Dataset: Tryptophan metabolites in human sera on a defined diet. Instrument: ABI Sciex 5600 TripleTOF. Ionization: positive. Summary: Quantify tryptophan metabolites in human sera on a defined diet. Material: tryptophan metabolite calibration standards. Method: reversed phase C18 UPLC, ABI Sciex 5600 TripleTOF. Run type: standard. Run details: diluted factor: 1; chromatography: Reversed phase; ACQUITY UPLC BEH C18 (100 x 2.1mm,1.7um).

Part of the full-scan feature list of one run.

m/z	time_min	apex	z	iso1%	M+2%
211.165	0.16	8.4e1	-	-	-
174.096	0.16	5.5e1	-	-	-
197.922	0.19	7.7e1	-	-	-
185.209	0.23	5.8e1	-	-	-
355.152	0.27	9.9e1	-	-	-
147.039	0.27	6.3e1	-	-	-
133.115	0.27	4.3e1	-	-	-
171.120	0.31	7.5e1	-	-	-
68.999	0.31	7.3e1	-	-	-
180.127	0.31	6.8e1	-	-	-
243.995	0.35	2.3e2	-	-	-
113.117	0.35	2.2e2	-	-	-
172.010	0.35	2.1e2	-	-	-
385.355	0.35	1.9e2	-	-	-
132.976	0.35	1.8e2	-	-	-
200.098	0.35	1.8e2	-	-	-
108.054	0.35	1.7e2	-	-	-
290.895	0.35	1.5e2	-	-	-
143.126	0.35	1.5e2	-	-	-
229.241	0.35	1.4e2	-	-	-
79.060	0.35	1.1e2	-	-	-
180.083	0.35	9.7e1	-	-	-
129.966	0.35	9.6e1	-	-	-
392.335	0.35	9.5e1	-	-	-
141.997	0.50	9.7e1	-	-	-
156.083	0.50	9.0e1	-	-	-
200.094	0.50	8.5e1	-	-	-
189.959	0.50	6.4e1	-	-	-
151.127	0.58	1.5e2	-	-	-
239.115	0.58	1.3e2	-	-	-
70.997	0.58	1.2e2	-	-	-
131.942	0.58	9.5e1	-	-	-
242.283	0.58	7.2e1	-	-	-
174.001	0.58	5.7e1	-	-	-
86.947	0.58	3.7e1	-	-	-
138.070	0.62	7.9e1	-	-	-
72.085	0.62	5.0e1	-	-	-
132.017	0.65	2.3e2	-	-	-
113.144	0.65	2.1e2	-	-	-
104.018	0.65	2.0e2	-	-	-
173.098	0.65	1.9e2	-	-	-
149.920	0.65	1.6e2	-	-	-
164.088	0.65	1.4e2	-	-	-
230.129	0.65	1.3e2	-	-	-
138.992	0.65	1.3e2	-	-	-
211.131	0.65	1.2e2	-	-	-
217.028	0.65	1.0e2	-	-	-
195.972	0.65	9.8e1	-	-	-
121.075	0.65	8.6e1	-	-	-
105.079	0.65	7.6e1	-	-	-
137.111	0.65	7.1e1	-	-	-
123.093	0.65	6.4e1	-	-	-
141.109	0.65	6.3e1	-	-	-
170.136	0.65	5.7e1	-	-	-
132.078	0.69	1.7e2	-	-	-
219.923	0.69	1.5e2	-	-	-
114.101	0.69	1.4e2	-	-	-
163.018	0.69	7.7e1	-	-	-
239.265	0.73	2.2e2	-	-	-
116.984	0.73	2.1e2	-	-	-
121.040	0.73	2.0e2	-	-	-
122.093	0.73	1.9e2	-	-	-
159.129	0.73	1.8e2	-	-	-
100.119	0.73	1.8e2	-	-	-
84.952	0.73	1.6e2	-	-	-
103.967	0.73	1.6e2	-	-	-
331.924	0.73	1.5e2	-	-	-
154.102	0.73	1.5e2	-	-	-
135.131	0.73	1.4e2	-	-	-
209.117	0.73	1.4e2	-	-	-
143.005	0.73	1.4e2	-	-	-
163.092	0.73	1.2e2	-	-	-
207.052	0.73	1.0e2	-	-	-
150.091	0.73	8.7e1	-	-	-
108.970	0.73	8.7e1	-	-	-
186.010	0.73	7.4e1	-	-	-
218.128	0.73	7.0e1	-	-	-
112.016	0.73	5.0e1	-	-	-
241.912	0.77	2.4e2	-	-	-
335.170	0.77	1.7e2	-	-	-
369.361	0.77	1.7e2	-	-	-
371.362	0.77	1.6e2	-	-	-
226.286	0.77	1.5e2	-	-	-
245.917	0.77	1.3e2	-	-	-
196.910	0.77	1.2e2	-	-	-
215.996	0.77	1.2e2	-	-	-
156.117	0.77	1.1e2	-	-	-
372.149	0.77	1.1e2	-	-	-
169.214	0.77	9.9e1	-	-	-
213.911	0.77	7.6e1	-	-	-
200.112	0.77	5.7e1	-	-	-
263.896	0.77	5.6e1	-	-	-
148.110	0.81	8.6e1	-	-	-
229.245	0.81	7.5e1	-	-	-
119.098	0.81	7.0e1	-	-	-
133.114	0.81	6.2e1	-	-	-
128.119	0.85	1.6e2	-	-	-
141.106	0.85	7.2e1	-	-	-
223.089	0.88	1.9e2	-	-	-
235.970	0.88	1.7e2	-	-	-
